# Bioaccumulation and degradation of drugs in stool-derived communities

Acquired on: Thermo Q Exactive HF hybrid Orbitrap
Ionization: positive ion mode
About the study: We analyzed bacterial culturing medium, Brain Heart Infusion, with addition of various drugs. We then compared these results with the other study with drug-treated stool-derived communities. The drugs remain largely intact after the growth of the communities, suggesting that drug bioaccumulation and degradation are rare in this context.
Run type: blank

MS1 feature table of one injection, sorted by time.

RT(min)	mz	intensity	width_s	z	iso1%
0.34	147.9520	2.8e5	1	-	-
0.34	199.9754	2.3e5	2	-	-
0.34	186.1490	2.1e5	2	-	-
0.35	433.8193	9.3e5	2	-	-
0.35	61.0402	8.4e5	3	-	-
0.35	129.9588	6.9e5	2	-	-
0.35	377.8291	6.1e5	1	-	-
0.35	228.0075	5.0e5	1	-	-
0.35	148.0604	4.8e5	2	-	-
0.35	163.9905	4.1e5	1	-	-
0.35	137.9879	3.6e5	2	-	-
0.36	137.0000	7.0e5	3	-	-
0.36	171.1492	6.6e5	2	-	-
0.36	125.9724	5.0e5	1	-	-
0.36	158.1540	4.4e5	2	-	-
0.36	400.8452	4.2e5	2	-	-
0.36	313.9287	4.1e5	2	-	-
0.36	197.0010	3.5e5	1	-	-
0.36	116.1436	7.0e5	3	-	-
0.36	201.9910	7.0e5	2	-	-
0.36	207.1242	4.6e5	1	-	-
0.36	419.3155	3.7e5	1	-	-
0.37	381.3365	9.4e5	2	-	-
0.37	351.3258	7.8e5	2	-	-
0.37	442.3892	7.2e5	2	-	-
0.38	344.2797	9.3e5	3	-	-
0.38	151.1482	9.1e5	3	-	-
0.38	414.2850	9.0e5	2	-	-
0.38	458.3843	8.2e5	2	-	-
0.38	456.4049	7.7e5	2	-	-
0.38	358.2018	6.6e5	2	-	-
0.38	602.4273	5.4e5	2	-	-
0.39	488.2858	9.6e5	3	-	-
0.39	353.2688	9.5e5	2	-	-
0.39	374.1809	9.2e5	4	-	-
0.39	239.2005	9.1e5	2	-	-
0.39	165.1638	8.8e5	2	-	-
0.39	430.3531	8.8e5	2	-	-
0.39	360.2744	8.6e5	2	-	-
0.39	444.2591	8.4e5	3	-	-
